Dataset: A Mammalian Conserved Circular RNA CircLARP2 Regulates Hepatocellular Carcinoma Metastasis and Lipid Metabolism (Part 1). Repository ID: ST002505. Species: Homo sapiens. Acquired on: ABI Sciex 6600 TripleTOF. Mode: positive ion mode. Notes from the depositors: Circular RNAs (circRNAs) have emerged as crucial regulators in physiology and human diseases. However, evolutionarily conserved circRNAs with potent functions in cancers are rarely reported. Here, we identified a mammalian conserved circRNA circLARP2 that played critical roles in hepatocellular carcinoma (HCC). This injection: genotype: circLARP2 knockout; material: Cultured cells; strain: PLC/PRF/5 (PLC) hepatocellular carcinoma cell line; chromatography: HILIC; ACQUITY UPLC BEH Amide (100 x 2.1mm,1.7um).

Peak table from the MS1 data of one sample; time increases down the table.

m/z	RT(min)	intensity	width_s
339.289	17.59	1.2e7	11
1683.532	17.59	1.0e7	4
265.252	17.59	3.5e6	5
961.894	17.60	1.3e7	8
935.879	17.62	7.6e6	10
829.723	17.62	5.0e6	6
849.771	17.62	4.2e6	10
871.715	17.63	4.8e6	9
966.845	17.63	3.6e6	5
367.335	17.63	3.2e6	4
911.824	17.65	2.3e7	10
806.758	17.65	2.1e7	4
652.537	17.65	6.7e6	9
654.618	17.65	6.0e6	2
585.523	17.65	5.3e6	5
381.351	17.65	4.9e6	2
867.775	17.65	4.7e6	13
630.617	17.65	3.8e6	5
884.804	17.66	2.6e7	8
858.789	17.66	2.5e7	5
933.787	17.66	2.2e7	6
749.619	17.66	1.4e7	4
611.539	17.66	1.1e7	5
923.824	17.66	5.5e6	3
240.268	17.66	5.4e6	4
243.210	17.66	4.2e6	4
273.257	17.66	3.4e6	3
681.579	17.66	3.4e6	9
775.634	17.67	1.3e7	3
1081.959	17.67	1.0e7	7
655.564	17.67	1.0e7	6
656.568	17.67	7.6e6	5
959.803	17.67	7.3e6	6
894.794	17.67	6.4e6	5
920.812	17.67	5.6e6	7
215.179	17.67	4.8e6	4
1004.861	17.67	4.6e6	5
837.731	17.67	4.3e6	4
889.760	17.67	3.9e6	8
863.785	17.67	2.5e6	3
637.555	17.69	1.1e7	6
965.870	17.69	5.4e6	6
948.888	17.69	5.2e6	14
875.788	17.69	4.7e6	9
592.562	17.69	2.8e6	6
844.742	17.69	2.7e6	7
664.574	17.69	1.8e6	3
982.872	17.69	1.8e7	9
941.790	17.69	5.5e6	7
677.548	17.71	1.2e7	8
537.486	17.71	9.8e6	9
974.906	17.71	6.8e6	9
960.838	17.71	5.6e6	9
645.580	17.71	5.6e6	7
937.760	17.71	5.2e6	5
900.802	17.71	4.9e6	5
899.808	17.71	4.5e6	6
964.865	17.72	6.1e6	10
885.729	17.72	4.4e6	6
949.896	17.72	3.7e6	7
786.599	17.72	3.2e6	8
274.273	17.72	3.1e6	11
1682.561	17.72	2.7e6	3
1625.530	17.72	2.6e6	3
791.747	17.73	2.5e7	5
649.517	17.73	2.0e7	5
765.732	17.73	6.7e6	5
911.747	17.73	6.4e6	6
873.791	17.73	5.6e6	5
915.774	17.73	5.4e6	8
521.455	17.73	3.2e6	6
888.836	17.74	2.1e7	5
908.809	17.74	1.8e7	5
922.785	17.74	1.7e7	6
1032.893	17.74	1.4e7	6
843.778	17.74	1.4e7	7
643.565	17.74	1.2e7	5
623.502	17.74	1.0e7	5
787.712	17.74	8.8e6	4
644.568	17.74	8.4e6	5
843.739	17.74	6.3e6	7
939.774	17.74	4.6e6	5
868.818	17.74	4.1e6	7
1000.924	17.74	4.0e6	16
985.817	17.74	3.4e6	6
829.702	17.74	3.1e6	4
522.354	17.74	2.3e6	5
865.761	17.75	1.7e7	4
947.801	17.75	6.4e6	4
898.820	17.75	3.6e6	7
627.533	17.76	1.7e7	8
887.823	17.76	1.5e7	5
962.851	17.76	1.1e7	9
679.565	17.76	1.1e7	4
615.570	17.76	5.1e6	5
338.341	17.76	3.3e6	8
968.862	17.77	1.4e7	4
653.549	17.77	1.4e7	7
846.789	17.77	1.2e7	4
591.568	17.77	1.0e7	4
820.773	17.77	9.4e6	3
383.366	17.77	8.1e6	3
872.805	17.77	6.2e6	5
914.846	17.77	6.2e6	3
924.835	17.77	5.1e6	8
615.533	17.77	3.3e6	7
695.575	17.77	2.9e6	3
395.366	17.77	2.9e6	3
758.678	17.77	2.9e6	3
896.877	17.77	2.6e6	2
912.835	17.78	2.1e7	13
1324.184	17.78	1.3e7	3
613.554	17.78	1.1e7	5
577.554	17.78	6.6e6	3
381.350	17.78	5.5e6	6
663.607	17.79	5.7e6	4
760.583	17.79	4.1e6	12
870.798	17.79	3.3e6	3
520.508	17.79	2.4e6	10
951.774	17.79	2.3e6	4
203.179	17.80	2.4e7	6
896.812	17.80	3.4e6	3
313.288	17.80	1.7e7	6
261.257	17.80	1.6e7	6
285.257	17.80	1.2e7	5
651.606	17.80	1.2e7	5
255.210	17.80	8.9e6	6
221.226	17.80	8.8e6	5
696.660	17.80	7.9e6	7
235.241	17.80	6.2e6	6
271.241	17.80	5.8e6	8
247.241	17.81	2.7e7	6
217.195	17.81	2.1e7	5
1302.206	17.81	1.8e7	4
245.226	17.81	1.5e7	6
205.195	17.81	1.0e7	5
737.694	17.81	8.6e6	6
207.210	17.81	6.1e6	4
219.210	17.82	2.2e7	6
299.273	17.82	1.1e7	6
888.806	17.82	9.1e6	3
327.304	17.82	8.0e6	6
738.697	17.82	6.6e6	6
274.260	17.82	6.3e6	6
831.778	17.82	4.5e6	8
241.194	17.82	4.1e6	4
805.761	17.82	4.0e6	7
1276.190	17.84	1.1e7	5
576.542	17.84	7.3e6	7
367.335	17.84	4.2e6	12
249.257	17.84	3.0e6	6
848.806	17.85	2.6e7	8
694.648	17.85	2.4e7	7
1267.201	17.85	1.8e7	4
1345.249	17.85	1.7e7	6
642.617	17.85	1.7e7	5
989.928	17.85	5.7e6	7
1045.965	17.85	4.2e6	7
993.935	17.85	3.5e6	4
1015.944	17.85	3.4e6	7
822.789	17.86	2.4e7	6
796.774	17.86	6.9e6	7
921.822	17.86	4.7e6	6
217.827	17.86	4.3e6	14
523.507	17.88	2.2e7	6
659.595	17.88	1.7e7	8
575.539	17.88	1.6e7	8
639.569	17.88	7.8e6	9
974.907	17.88	7.2e6	10
578.558	17.88	4.4e6	11
949.895	17.88	4.0e6	7
630.617	17.88	3.3e6	5
635.587	17.88	2.9e6	4
962.906	17.89	8.5e6	7
988.923	17.89	7.4e6	8
899.744	17.89	5.3e6	6
632.632	17.89	3.6e6	4
341.304	17.89	3.0e6	7
604.599	17.89	2.8e6	3
938.851	17.90	2.3e7	11
720.664	17.90	1.4e7	4
857.755	17.90	9.6e6	6
925.761	17.90	6.1e6	9
699.602	17.90	5.9e6	2
895.807	17.90	5.8e6	11
1014.940	17.90	3.7e6	11
677.549	17.90	3.4e6	5
240.268	17.90	1.5e7	5
913.839	17.90	1.3e7	13
961.819	17.90	8.9e6	4
725.619	17.90	5.3e6	3
683.596	17.90	5.0e6	3
1032.895	17.90	4.0e6	3
874.780	17.90	2.8e6	4
822.750	17.90	2.7e6	4
629.549	17.92	2.4e7	9
839.745	17.92	1.6e7	3
865.761	17.92	1.5e7	3
1008.893	17.92	1.5e7	6
1307.232	17.92	1.1e7	5
